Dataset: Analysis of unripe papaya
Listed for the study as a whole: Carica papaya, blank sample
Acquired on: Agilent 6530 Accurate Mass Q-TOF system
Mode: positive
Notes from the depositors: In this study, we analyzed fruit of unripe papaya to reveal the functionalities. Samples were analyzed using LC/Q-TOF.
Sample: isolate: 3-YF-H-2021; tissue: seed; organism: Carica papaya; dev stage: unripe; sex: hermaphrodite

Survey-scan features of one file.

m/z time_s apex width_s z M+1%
351.205 111 1.2e3 1 - -
728.839 112 3.7e3 1 - -
644.874 112 3.7e3 1 - -
716.821 112 2.9e3 1 - -
530.925 112 2.1e3 2 - -
446.966 112 1.8e3 1 - -
421.034 112 1.7e3 2 - -
308.946 112 1.6e3 2 - -
476.870 112 1.5e3 1 - -
406.910 112 1.4e3 1 - -
181.960 112 3.8e3 2 - -
464.938 112 3.6e3 1 - -
478.954 112 2.9e3 1 - -
506.966 112 1.6e3 1 - -
265.045 112 1.4e3 1 - -
492.965 112 1.4e3 1 - -
361.099 112 1.2e3 4 - -
289.078 112 2.8e3 2 - -
351.969 112 2.5e3 1 - -
383.084 112 2.4e3 1 - -
630.987 112 1.5e3 1 - -
212.968 112 1.4e3 2 - -
747.027 112 3.6e3 1 - -
550.098 112 3.4e3 2 - -
377.019 112 3.3e3 2 - -
735.009 112 2.9e3 1 - -
749.027 112 2.2e3 1 - -
212.847 112 2.1e3 3 - -
564.111 112 1.9e3 1 - -
452.914 112 1.7e3 1 - -
622.929 112 1.5e3 1 - -
551.090 112 1.5e3 2 - -
382.976 112 1.5e3 2 - -
895.067 112 1.4e3 1 - -
881.046 112 1.3e3 1 - -
561.041 112 1.2e3 1 - -
361.094 112 1.2e3 4 - -
355.042 113 3.5e3 2 - -
207.013 113 2.5e3 2 - -
336.947 113 2.4e3 2 - -
725.054 113 2.3e3 1 - -
325.040 113 2.1e3 2 - -
369.053 113 1.7e3 2 - -
466.929 113 1.5e3 1 - -
373.022 113 2.6e3 2 - -
207.203 113 2.1e3 1 - -
174.893 113 2.1e3 3 - -
369.060 113 1.6e3 2 - -
509.070 113 1.6e3 1 - -
506.955 113 1.5e3 1 - -
344.901 113 1.2e3 2 - -
306.057 113 3.6e3 3 - -
168.007 113 3.4e3 2 - -
339.054 113 2.3e3 2 - -
298.992 113 2.9e3 2 - -
419.135 113 2.6e3 3 - -
319.147 113 2.3e3 4 - -
434.148 113 2.0e3 5 - -
288.089 113 1.7e3 4 - -
455.115 113 1.6e3 3 - -
215.049 113 1.2e3 1 - -
276.046 114 2.9e3 3 - -
290.065 114 2.9e3 2 - -
319.032 114 2.5e3 4 - -
201.034 114 1.9e3 4 - -
194.099 114 1.7e3 4 - -
665.137 114 1.6e3 1 1 33
543.126 114 1.5e3 3 - -
151.041 114 1.2e3 2 - -
304.077 114 2.1e3 5 - -
181.089 114 1.6e3 4 - -
631.142 114 1.6e3 2 - -
251.119 114 1.6e3 3 - -
679.147 114 1.3e3 2 - -
203.100 114 1.2e3 1 - -
479.129 114 2.7e3 4 - -
464.146 114 2.5e3 4 - -
306.114 114 2.3e3 3 - -
323.137 114 2.1e3 1 - -
465.128 114 2.0e3 3 - -
435.138 114 1.8e3 1 - -
316.115 114 1.4e3 2 - -
472.167 114 1.2e3 4 - -
464.151 114 2.2e3 5 - -
495.102 114 1.9e3 4 - -
70.029 114 1.8e3 5 - -
320.069 114 1.6e3 5 - -
407.107 114 1.6e3 3 - -
127.031 114 1.3e3 5 - -
284.080 115 2.7e3 2 - -
449.146 115 2.9e3 2 - -
492.187 115 1.9e3 4 - -
625.200 115 3.3e3 3 1 50
739.253 115 2.5e3 6 1 35
435.144 115 1.7e3 2 - -
399.071 115 1.6e3 3 - -
269.109 115 1.4e3 4 - -
509.115 115 1.3e3 4 - -
446.131 115 1.2e3 3 - -
493.150 115 1.2e3 2 - -
461.181 116 2.0e3 3 - -
150.077 116 1.8e3 4 - -
318.121 116 1.6e3 2 - -
563.221 116 1.5e3 6 - -
269.104 116 1.5e3 3 - -
429.073 116 1.4e3 5 - -
172.062 116 1.2e3 7 - -
413.088 116 2.1e3 4 - -
293.124 116 1.5e3 3 - -
657.146 116 1.5e3 2 - -
218.064 116 1.5e3 2 - -
561.128 116 1.5e3 3 1 41
265.107 116 3.3e3 1 - -
131.144 116 3.2e3 6 - -
611.186 116 2.8e3 3 1 49
188.090 116 1.2e3 7 - -
241.079 117 1.5e3 4 - -
477.164 117 3.4e3 4 - -
194.044 117 1.3e3 5 - -
85.045 117 3.5e3 4 - -
651.239 117 2.1e3 8 - -
263.107 117 1.9e3 3 - -
142.048 117 1.3e3 4 - -
415.058 117 1.7e3 8 - -
204.089 117 1.5e3 2 - -
471.178 118 1.3e3 7 - -
527.135 118 2.1e3 3 - -
245.109 118 1.5e3 5 - -
626.189 118 1.5e3 1 - -
255.096 118 1.3e3 6 - -
673.205 118 1.2e3 5 - -
312.129 118 2.8e3 6 - -
150.072 118 2.0e3 2 - -
625.115 118 1.5e3 2 - -
675.180 118 1.2e3 2 1 47
529.095 118 2.7e3 3 - -
323.113 118 2.1e3 3 - -
349.104 118 1.7e3 2 - -
512.156 119 2.8e3 2 - -
513.141 119 2.3e3 3 - -
659.194 119 2.3e3 3 1 50
280.116 119 2.0e3 1 - -
208.059 119 1.9e3 7 - -
664.113 119 1.8e3 4 - -
610.134 119 1.8e3 3 - -
757.170 119 1.6e3 3 1 46
284.077 119 2.6e3 6 - -
595.117 119 2.1e3 3 - -
449.164 119 1.8e3 6 - -
641.089 119 1.8e3 3 - -
247.091 119 1.7e3 2 - -
424.154 119 1.7e3 8 - -
168.060 119 1.4e3 1 - -
241.074 119 1.3e3 3 - -
228.085 119 2.6e3 6 - -
316.053 119 1.7e3 4 - -
229.077 119 1.7e3 3 - -
261.110 119 1.6e3 3 - -
427.094 119 1.5e3 6 - -
587.190 119 1.3e3 5 - -
235.098 119 3.8e3 4 - -
489.189 119 3.5e3 5 - -
256.082 119 3.0e3 7 - -
218.104 119 1.6e3 3 - -
216.084 119 1.5e3 8 - -
226.081 119 1.5e3 3 - -
267.256 119 1.5e3 2 - -
218.062 119 1.3e3 2 - -
385.086 119 1.2e3 2 - -
304.141 119 1.2e3 2 - -
282.586 120 3.0e3 8 - -
230.102 120 2.4e3 4 - -
561.040 120 2.1e3 10 1 36
294.113 120 2.0e3 4 - -
90.055 120 1.8e3 4 - -
270.117 120 1.7e3 5 - -
411.097 120 1.3e3 4 - -
114.054 120 1.3e3 11 - -
410.170 120 1.2e3 5 - -
246.096 120 3.3e3 7 - -
821.155 120 3.0e3 8 - -
150.064 120 1.9e3 4 - -
222.093 120 1.2e3 1 - -
591.186 120 2.1e3 5 2 63
247.087 120 2.0e3 1 - -
104.070 120 3.6e3 4 - -
418.154 120 1.9e3 7 - -
339.132 120 1.3e3 2 - -
762.244 121 2.2e3 5 2 67
293.108 121 2.4e3 1 - -
314.105 121 1.7e3 3 - -
561.142 121 1.7e3 8 - -
763.244 121 1.3e3 4 - -
709.200 121 1.2e3 3 - -
220.027 121 1.2e3 6 - -
598.196 121 1.2e3 4 2 78
637.226 121 3.4e3 4 - -
353.152 121 2.1e3 4 - -
221.025 121 1.6e3 3 - -
284.119 121 1.5e3 3 - -
